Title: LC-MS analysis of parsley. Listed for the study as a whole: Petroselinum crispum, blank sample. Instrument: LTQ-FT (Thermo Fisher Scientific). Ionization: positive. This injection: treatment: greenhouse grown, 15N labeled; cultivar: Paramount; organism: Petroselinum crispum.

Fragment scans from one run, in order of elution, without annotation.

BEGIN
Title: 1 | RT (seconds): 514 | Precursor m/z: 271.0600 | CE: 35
#MZ, int
152.9978, 9
203.0090, 100
225.1244, 9
227.0901, 5
229.1551, 9
235.1879, 5
253.1873, 43
271.0588, 52
END

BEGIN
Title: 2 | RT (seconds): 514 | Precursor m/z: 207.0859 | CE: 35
#MZ, int
88.9693, 19
128.9776, 8
132.9396, 40
145.0294, 36
146.9134, 10
150.9933, 100
161.1231, 6
176.0657, 7
177.1233, 5
179.1011, 7
188.9939, 65
END

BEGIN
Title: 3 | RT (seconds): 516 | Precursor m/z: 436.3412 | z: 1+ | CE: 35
#MZ, int
391.0132, 100
END

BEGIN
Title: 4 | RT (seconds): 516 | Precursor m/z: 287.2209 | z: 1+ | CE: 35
#MZ, int
145.0019, 6
149.1873, 7
174.9521, 31
187.0342, 8
189.0563, 8
199.1972, 12
203.0077, 100
222.9118, 8
225.0585, 13
227.1603, 14
230.8894, 5
241.9673, 6
245.0786, 18
245.9654, 13
259.2666, 18
268.2888, 13
269.1227, 76
269.9202, 7
END

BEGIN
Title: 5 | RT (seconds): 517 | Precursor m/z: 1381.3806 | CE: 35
#MZ, int
1211.2268, 100
END

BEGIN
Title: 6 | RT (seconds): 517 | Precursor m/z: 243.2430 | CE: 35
#MZ, int
131.0630, 4
144.9912, 5
151.1199, 5
152.9483, 18
171.9323, 4
179.0069, 7
183.0908, 18
187.1980, 6
197.2451, 13
198.1628, 100
200.0439, 5
200.9681, 22
201.9020, 36
207.1092, 9
215.1525, 17
225.1177, 86
227.0807, 5
228.2052, 10
END

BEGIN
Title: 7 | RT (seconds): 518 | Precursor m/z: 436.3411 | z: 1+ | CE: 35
#MZ, int
390.9316, 100
END

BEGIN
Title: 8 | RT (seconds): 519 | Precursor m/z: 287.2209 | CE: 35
#MZ, int
124.9888, 10
149.1415, 6
162.9332, 5
164.8205, 6
174.8923, 17
183.1443, 5
201.2356, 9
203.0865, 100
223.0901, 21
225.0418, 24
227.0526, 10
227.8941, 6
241.1217, 16
243.1884, 8
259.0435, 11
268.3352, 21
269.1598, 50
269.9199, 7
END

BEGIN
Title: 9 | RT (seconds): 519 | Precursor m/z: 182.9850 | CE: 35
#MZ, int
141.8284, 100
146.9379, 16
164.9554, 34
END

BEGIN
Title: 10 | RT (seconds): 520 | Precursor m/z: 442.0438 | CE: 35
#MZ, int
126.1288, 28
169.0786, 30
248.9805, 12
321.3076, 21
325.2504, 29
342.9900, 22
348.0552, 44
367.8158, 23
382.8344, 27
396.0885, 70
400.0719, 32
400.8778, 27
405.8784, 25
406.8810, 24
419.0155, 41
424.0658, 100
424.8202, 62
426.9569, 32
END

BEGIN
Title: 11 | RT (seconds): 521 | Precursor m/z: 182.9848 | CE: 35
#MZ, int
128.9101, 4
141.8845, 100
146.9488, 18
165.0356, 32
END

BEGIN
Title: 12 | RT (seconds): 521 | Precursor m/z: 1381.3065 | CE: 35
#MZ, int
1154.5162, 100
END

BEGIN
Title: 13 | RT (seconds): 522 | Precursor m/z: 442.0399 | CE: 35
#MZ, int
283.0882, 48
300.0261, 43
316.0728, 21
322.2664, 39
343.7743, 37
346.2382, 15
365.1254, 100
368.1145, 32
382.9788, 82
396.1096, 86
END

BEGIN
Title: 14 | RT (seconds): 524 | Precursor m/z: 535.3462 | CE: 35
#MZ, int
267.0851, 28
281.1160, 40
284.3557, 6
442.8759, 5
519.2438, 100
END

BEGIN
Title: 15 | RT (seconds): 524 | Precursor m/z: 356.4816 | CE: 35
#MZ, int
276.0283, 6
285.1479, 5
292.9095, 6
302.0058, 8
311.1885, 7
314.8224, 23
338.3476, 100
END

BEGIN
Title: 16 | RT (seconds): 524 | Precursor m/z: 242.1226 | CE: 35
#MZ, int
106.9720, 4
147.0565, 5
172.0965, 10
183.1228, 19
196.1049, 32
199.9831, 8
200.9063, 100
205.9844, 9
212.0452, 6
213.9724, 10
219.0038, 5
223.9609, 42
225.0387, 18
END

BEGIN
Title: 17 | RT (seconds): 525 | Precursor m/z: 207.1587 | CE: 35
#MZ, int
89.0175, 17
128.9293, 9
130.9438, 4
133.0673, 45
145.0434, 30
150.9834, 100
160.9073, 4
176.0481, 5
188.9929, 54
END

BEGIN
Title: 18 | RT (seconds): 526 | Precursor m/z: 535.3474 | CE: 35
#MZ, int
267.0358, 17
281.0029, 36
489.1030, 4
519.2090, 100
END

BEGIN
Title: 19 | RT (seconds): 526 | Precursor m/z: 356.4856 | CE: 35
#MZ, int
293.2462, 7
310.8814, 16
314.7035, 20
328.3223, 5
333.1138, 6
338.3688, 100
339.2703, 18
END

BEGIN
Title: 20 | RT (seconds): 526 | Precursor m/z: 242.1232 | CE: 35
#MZ, int
171.2015, 9
180.1186, 7
183.0166, 11
196.1883, 17
197.0434, 5
198.0165, 6
200.9606, 100
213.7701, 5
224.0949, 40
225.1118, 10
END

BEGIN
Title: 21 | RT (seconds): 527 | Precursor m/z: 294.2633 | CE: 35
#MZ, int
249.0540, 100
END

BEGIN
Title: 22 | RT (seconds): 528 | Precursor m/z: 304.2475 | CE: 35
#MZ, int
199.1634, 11
202.9757, 8
219.9979, 6
228.1110, 4
257.7233, 4
258.8344, 7
260.9240, 6
262.9274, 63
263.8886, 19
281.0105, 4
286.0289, 30
286.8187, 100
END

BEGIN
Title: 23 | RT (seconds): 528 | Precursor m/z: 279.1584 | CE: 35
#MZ, int
148.9668, 34
167.0046, 14
201.0362, 5
204.8436, 100
221.0755, 4
223.0869, 5
233.1064, 11
242.9859, 6
261.0643, 27
END

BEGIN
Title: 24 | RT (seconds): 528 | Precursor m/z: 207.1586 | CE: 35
#MZ, int
88.9917, 22
111.0918, 4
128.9436, 12
131.1013, 8
132.9929, 65
145.0740, 36
146.9248, 13
151.0015, 100
161.0196, 5
165.0516, 4
176.0260, 5
179.0307, 9
189.0514, 59
END

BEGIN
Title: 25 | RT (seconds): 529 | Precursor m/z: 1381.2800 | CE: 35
#MZ, int
1381.1841, 100
END

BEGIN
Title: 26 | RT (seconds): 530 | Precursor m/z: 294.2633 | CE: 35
#MZ, int
248.9993, 100
END

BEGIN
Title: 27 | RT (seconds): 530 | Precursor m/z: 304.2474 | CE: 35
#MZ, int
241.1700, 16
258.1060, 25
259.1304, 23
262.8485, 66
263.8816, 19
273.1322, 7
280.7596, 7
286.2260, 56
286.9332, 100
END

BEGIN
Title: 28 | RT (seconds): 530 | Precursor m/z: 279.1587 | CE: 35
#MZ, int
148.9336, 35
167.0975, 7
204.8425, 100
219.0789, 4
221.1795, 6
233.0987, 10
237.9236, 19
243.2838, 5
251.1572, 5
260.1998, 5
261.0863, 29
END

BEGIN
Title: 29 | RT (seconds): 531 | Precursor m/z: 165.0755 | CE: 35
#MZ, int
68.9224, 14
110.8958, 6
128.9754, 27
146.9612, 100
END

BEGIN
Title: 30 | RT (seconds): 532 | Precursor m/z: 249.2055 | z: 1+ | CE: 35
#MZ, int
114.9271, 27
115.9204, 15
117.0708, 6
117.9150, 9
169.9766, 6
173.0511, 36
173.9522, 100
175.8187, 9
180.1543, 7
191.0862, 8
204.0690, 43
206.9443, 5
208.2558, 6
208.9266, 42
226.9503, 10
231.9309, 36
232.8315, 6
234.9765, 11
END

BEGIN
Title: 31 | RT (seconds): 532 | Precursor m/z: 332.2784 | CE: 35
#MZ, int
107.0694, 5
197.1487, 5
204.7844, 8
222.8768, 7
228.8741, 10
233.9512, 6
248.0444, 9
255.7752, 16
271.1918, 13
272.9476, 7
287.1986, 10
287.9256, 8
290.7468, 21
295.8749, 13
313.6952, 100
315.2713, 12
END

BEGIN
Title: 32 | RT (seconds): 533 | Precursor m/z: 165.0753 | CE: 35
#MZ, int
110.9254, 5
128.9310, 23
146.9229, 100
END

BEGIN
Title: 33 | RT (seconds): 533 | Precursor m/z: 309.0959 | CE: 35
#MZ, int
120.9025, 8
122.9125, 9
126.9693, 100
147.0170, 33
165.1558, 31
171.2212, 19
174.8669, 18
198.9115, 11
216.9893, 9
225.0575, 7
227.1002, 9
230.9828, 33
244.9404, 24
251.2440, 19
255.0648, 10
268.1813, 12
278.2752, 9
291.1025, 82
END

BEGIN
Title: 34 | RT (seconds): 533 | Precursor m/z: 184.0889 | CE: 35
#MZ, int
124.1053, 8
129.8557, 5
141.9152, 43
142.9557, 100
147.9415, 21
165.9669, 49
END

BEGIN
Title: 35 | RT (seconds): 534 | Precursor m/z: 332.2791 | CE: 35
#MZ, int
99.0389, 4
101.9844, 4
199.9729, 7
209.2486, 15
252.0559, 9
256.0179, 4
268.8927, 20
273.2441, 16
274.1097, 5
286.1439, 11
286.9542, 15
289.8322, 5
290.9160, 32
301.8108, 5
313.7384, 100
314.6689, 22
END

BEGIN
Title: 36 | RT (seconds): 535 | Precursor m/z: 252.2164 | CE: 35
#MZ, int
151.0278, 9
207.1205, 100
210.9088, 10
234.0032, 27
END

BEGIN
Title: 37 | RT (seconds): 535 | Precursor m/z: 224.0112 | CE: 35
#MZ, int
164.9775, 5
177.9576, 8
182.9400, 100
205.2474, 4
206.0506, 7
207.1163, 43
208.0617, 26
END

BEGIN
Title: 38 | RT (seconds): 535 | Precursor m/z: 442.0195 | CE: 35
#MZ, int
169.1624, 38
247.0031, 70
273.0956, 66
287.1407, 79
307.0304, 37
314.9955, 20
328.3774, 68
355.9990, 100
368.0157, 42
369.2903, 92
379.3389, 56
380.7701, 49
385.8276, 30
395.9342, 30
400.3470, 42
425.2397, 94
432.4228, 59
END

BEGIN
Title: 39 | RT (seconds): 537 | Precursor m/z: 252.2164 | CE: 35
#MZ, int
150.9217, 5
206.1682, 5
207.1272, 100
210.8764, 10
233.9601, 21
235.0455, 5
END

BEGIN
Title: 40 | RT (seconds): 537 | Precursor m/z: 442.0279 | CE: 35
#MZ, int
171.0278, 21
238.1998, 21
268.8943, 57
315.1243, 24
342.8142, 32
368.2113, 55
371.7039, 48
396.0057, 100
399.8039, 30
400.8035, 77
407.3108, 21
423.4052, 31
425.8449, 66
END

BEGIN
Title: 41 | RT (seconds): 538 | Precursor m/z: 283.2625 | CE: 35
#MZ, int
95.0213, 11
109.0128, 8
121.0740, 11
123.0194, 9
132.9946, 7
135.0887, 11
137.1221, 12
149.1174, 21
168.9705, 6
177.0624, 10
227.2049, 5
237.0095, 26
239.1125, 6
241.1188, 16
241.8264, 27
247.2966, 40
265.2001, 100
267.1121, 21
END

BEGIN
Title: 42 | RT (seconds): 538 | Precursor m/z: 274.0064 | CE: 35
#MZ, int
130.0461, 28
139.1675, 38
148.0107, 62
149.0567, 44
163.2053, 70
188.1241, 43
189.1587, 32
200.0359, 27
214.8905, 29
228.0810, 60
229.1613, 63
232.2225, 83
232.8662, 52
236.2401, 44
246.2459, 31
254.7641, 52
256.1541, 100
257.0207, 36
END

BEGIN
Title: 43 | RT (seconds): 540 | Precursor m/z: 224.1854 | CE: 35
#MZ, int
164.9023, 5
177.9209, 6
182.9125, 100
200.8661, 6
206.1669, 15
207.0897, 79
207.9966, 22
END

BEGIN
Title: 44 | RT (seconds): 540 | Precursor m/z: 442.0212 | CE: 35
#MZ, int
151.0745, 28
158.9997, 17
189.0641, 14
215.1460, 18
245.2995, 12
261.1402, 24
283.3314, 39
314.8899, 47
316.0628, 26
382.9137, 20
386.1534, 21
395.9651, 100
397.9853, 58
401.0161, 41
407.0576, 39
423.8215, 61
424.4995, 14
427.1142, 15
END

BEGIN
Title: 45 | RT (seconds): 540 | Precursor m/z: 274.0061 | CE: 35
#MZ, int
123.0919, 10
140.9575, 18
148.9600, 23
153.0180, 12
174.9622, 29
177.2080, 50
195.0626, 27
213.1078, 36
226.9165, 15
228.0832, 53
230.2251, 15
231.1693, 27
232.9762, 43
245.1529, 12
246.1479, 43
255.2760, 54
256.0704, 100
257.0506, 33
END

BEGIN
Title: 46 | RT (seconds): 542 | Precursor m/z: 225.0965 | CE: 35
#MZ, int
95.1091, 5
104.9025, 15
113.0440, 5
123.1441, 4
137.0259, 5
147.1337, 19
149.0724, 4
151.0782, 4
165.0770, 4
179.0795, 21
181.1246, 7
183.1187, 13
183.9303, 48
189.0444, 12
196.9769, 14
207.0717, 100
208.0489, 23
209.0591, 23
END

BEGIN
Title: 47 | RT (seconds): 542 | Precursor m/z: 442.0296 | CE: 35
#MZ, int
162.8733, 35
234.0945, 35
332.2167, 29
344.2386, 26
347.7397, 38
358.9461, 62
365.0350, 40
395.2806, 40
396.1101, 32
397.1069, 51
398.8117, 69
400.1775, 32
400.8698, 71
423.4978, 100
END

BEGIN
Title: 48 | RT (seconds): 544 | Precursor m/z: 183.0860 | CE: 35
#MZ, int
141.8606, 100
147.0607, 24
165.0293, 42
END

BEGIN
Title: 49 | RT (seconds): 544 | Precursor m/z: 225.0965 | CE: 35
#MZ, int
100.0135, 4
147.0264, 11
161.0115, 4
165.0263, 4
179.1882, 21
183.1013, 17
183.9830, 37
189.1028, 22
197.1828, 13
206.9427, 100
208.0737, 18
209.0132, 29
END

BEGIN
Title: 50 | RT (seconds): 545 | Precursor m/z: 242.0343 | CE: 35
#MZ, int
123.1178, 11
125.0772, 13
143.0620, 13
147.0771, 13
165.0145, 7
171.9512, 5
183.0771, 31
188.0767, 13
196.1826, 23
197.0847, 11
200.8184, 100
205.1181, 39
206.1788, 16
211.1878, 7
214.2110, 15
223.0703, 11
224.1922, 98
225.0802, 7
END

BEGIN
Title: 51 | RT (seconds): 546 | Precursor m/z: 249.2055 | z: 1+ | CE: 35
#MZ, int
101.0330, 6
114.8667, 35
116.9517, 11
172.8922, 100
174.8823, 6
203.0732, 16
230.9736, 14
END

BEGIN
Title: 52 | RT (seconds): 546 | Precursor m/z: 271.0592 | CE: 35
#MZ, int
152.9876, 20
202.9911, 100
211.0789, 5
211.9560, 4
225.1379, 7
229.1461, 9
253.1856, 20
END

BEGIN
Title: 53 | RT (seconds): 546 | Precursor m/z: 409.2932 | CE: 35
#MZ, int
121.1584, 33
130.9960, 62
203.2489, 37
269.1232, 28
333.2061, 25
337.7455, 18
339.3747, 22
350.1433, 21
363.7795, 36
365.1907, 77
368.2163, 38
376.9555, 32
383.9809, 18
386.1975, 22
391.2238, 30
393.4051, 100
END

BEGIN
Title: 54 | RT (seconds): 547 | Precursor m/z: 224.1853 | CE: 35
#MZ, int
177.9850, 4
182.9150, 100
200.8495, 7
205.9161, 7
207.0125, 67
208.0425, 12
END

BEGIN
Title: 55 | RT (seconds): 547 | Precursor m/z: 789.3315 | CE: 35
#MZ, int
756.2878, 100
770.7189, 63
END

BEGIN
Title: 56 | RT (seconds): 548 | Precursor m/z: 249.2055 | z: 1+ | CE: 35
#MZ, int
100.9902, 8
115.0049, 34
116.8829, 19
172.9804, 100
174.9154, 13
202.9622, 12
221.0319, 6
231.0321, 24
END

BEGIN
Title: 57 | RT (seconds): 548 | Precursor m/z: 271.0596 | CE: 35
#MZ, int
153.0784, 14
203.0535, 100
225.0219, 10
229.1083, 8
230.0118, 6
243.1274, 5
253.1955, 23
END

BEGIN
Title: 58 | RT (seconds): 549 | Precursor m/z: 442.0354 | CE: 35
#MZ, int
242.1957, 73
306.6720, 34
320.3735, 36
353.8740, 45
383.3629, 29
387.8134, 100
395.9499, 23
401.2097, 36
406.6617, 38
411.9928, 27
424.0098, 96
END

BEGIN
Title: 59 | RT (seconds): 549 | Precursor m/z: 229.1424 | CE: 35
#MZ, int
128.9936, 24
146.9044, 25
182.9980, 9
186.8479, 9
187.9638, 24
193.0410, 8
201.1853, 5
211.1110, 100
END

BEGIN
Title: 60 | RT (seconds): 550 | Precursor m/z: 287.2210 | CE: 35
#MZ, int
124.9699, 13
160.9410, 11
174.8433, 22
187.0095, 11
201.0680, 10
203.0068, 100
212.9090, 9
222.9325, 13
225.0629, 30
229.1091, 7
231.2696, 7
241.0965, 10
242.9894, 16
245.9440, 41
255.0681, 11
259.1720, 8
269.2411, 65
270.1691, 12
END

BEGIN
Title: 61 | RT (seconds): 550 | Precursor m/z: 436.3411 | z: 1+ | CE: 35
#MZ, int
390.3649, 25
391.0647, 100
END

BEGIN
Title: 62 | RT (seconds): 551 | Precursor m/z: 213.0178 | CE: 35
#MZ, int
87.9714, 14
149.0920, 5
152.9930, 6
155.0581, 5
166.8099, 54
171.7995, 12
177.1526, 16
184.9091, 8
192.1610, 17
195.0660, 100
END

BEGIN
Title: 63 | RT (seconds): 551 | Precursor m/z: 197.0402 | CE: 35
#MZ, int
95.0514, 5
104.9978, 37
118.9069, 9
135.0681, 28
137.0459, 15
138.0393, 4
139.0306, 5
140.9687, 13
150.9345, 21
153.0747, 11
155.0048, 16
155.9987, 16
160.9578, 9
168.9859, 20
179.0739, 100
188.2244, 8
END

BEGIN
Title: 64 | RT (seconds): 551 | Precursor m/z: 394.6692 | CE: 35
#MZ, int
158.9664, 21
277.1767, 14
278.9224, 13
280.2027, 28
295.6993, 42
297.1816, 28
317.1888, 33
319.2053, 13
328.6611, 20
335.2631, 34
347.9622, 33
349.1522, 100
351.0296, 53
353.2386, 48
365.9809, 19
376.1153, 52
377.1997, 45
378.3601, 32
END

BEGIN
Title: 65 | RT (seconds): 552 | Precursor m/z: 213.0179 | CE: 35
#MZ, int
95.0785, 7
96.8847, 8
109.0521, 4
111.0665, 7
127.1076, 4
149.0471, 9
153.0320, 14
155.0654, 12
165.1039, 6
166.9131, 100
169.0811, 8
171.9875, 25
181.1421, 8
183.0742, 15
185.0387, 12
190.1120, 6
194.9892, 94
200.8449, 6
END

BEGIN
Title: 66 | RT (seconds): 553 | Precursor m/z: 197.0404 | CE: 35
#MZ, int
85.0129, 7
94.8631, 6
97.1347, 5
104.9610, 24
110.8531, 5
118.9917, 8
122.9625, 6
135.0995, 19
137.1161, 7
141.1417, 4
150.9933, 31
152.9372, 5
154.9933, 13
155.9265, 22
161.1559, 8
169.0266, 16
179.1095, 100
188.0441, 13
END

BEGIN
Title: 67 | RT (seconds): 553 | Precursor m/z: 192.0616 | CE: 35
#MZ, int
88.0084, 4
115.8572, 5
118.9591, 24
120.1046, 5
130.9658, 5
132.1363, 4
146.0321, 26
147.9421, 11
150.0390, 18
150.9918, 38
156.1410, 35
163.9271, 83
170.8882, 100
174.0060, 48
175.0429, 8
177.8921, 5
179.8046, 66
182.9516, 26
END

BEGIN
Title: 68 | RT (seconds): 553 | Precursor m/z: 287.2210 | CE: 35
#MZ, int
125.0475, 24
175.0521, 20
187.1021, 19
200.9590, 33
203.0230, 100
225.0342, 20
227.2867, 10
228.0559, 15
228.9941, 12
240.9531, 38
243.1758, 28
245.2679, 50
246.0698, 98
257.1381, 11
259.2542, 33
263.7583, 16
268.2059, 29
269.1307, 72
END

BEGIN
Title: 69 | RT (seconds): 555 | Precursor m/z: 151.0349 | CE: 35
#MZ, int
109.9039, 100
127.8445, 5
END

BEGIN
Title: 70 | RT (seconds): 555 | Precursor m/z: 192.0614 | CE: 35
#MZ, int
118.9099, 13
133.0102, 17
135.9846, 5
146.0339, 10
148.1168, 10
149.1170, 5
150.0648, 14
151.0478, 16
156.1106, 15
163.0388, 5
163.9544, 35
171.0308, 100
171.9119, 8
173.1882, 7
174.0564, 23
179.9155, 32
187.8222, 5
END

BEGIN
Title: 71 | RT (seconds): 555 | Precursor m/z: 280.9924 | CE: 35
#MZ, int
127.9863, 24
165.0544, 29
165.9826, 11
183.1246, 8
195.1442, 15
203.1801, 8
204.9880, 13
206.9365, 7
217.1630, 7
221.1561, 10
223.2491, 28
235.1758, 34
237.1402, 20
245.0694, 11
248.9523, 12
253.1873, 17
263.1467, 100
264.9377, 55
END

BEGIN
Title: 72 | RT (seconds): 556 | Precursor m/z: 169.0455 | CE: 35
#MZ, int
127.8898, 100
END

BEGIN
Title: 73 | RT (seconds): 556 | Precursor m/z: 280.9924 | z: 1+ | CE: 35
#MZ, int
128.0852, 5
137.1029, 5
151.0762, 5
165.0011, 28
178.9915, 5
193.1239, 4
200.9798, 5
207.2178, 5
223.2074, 6
235.0911, 19
237.1006, 12
239.8287, 100
252.9890, 10
256.9327, 5
263.0823, 46
265.1018, 26
268.8427, 5
274.2307, 6
END

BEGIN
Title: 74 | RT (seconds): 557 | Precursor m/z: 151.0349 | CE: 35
#MZ, int
109.8875, 100
END
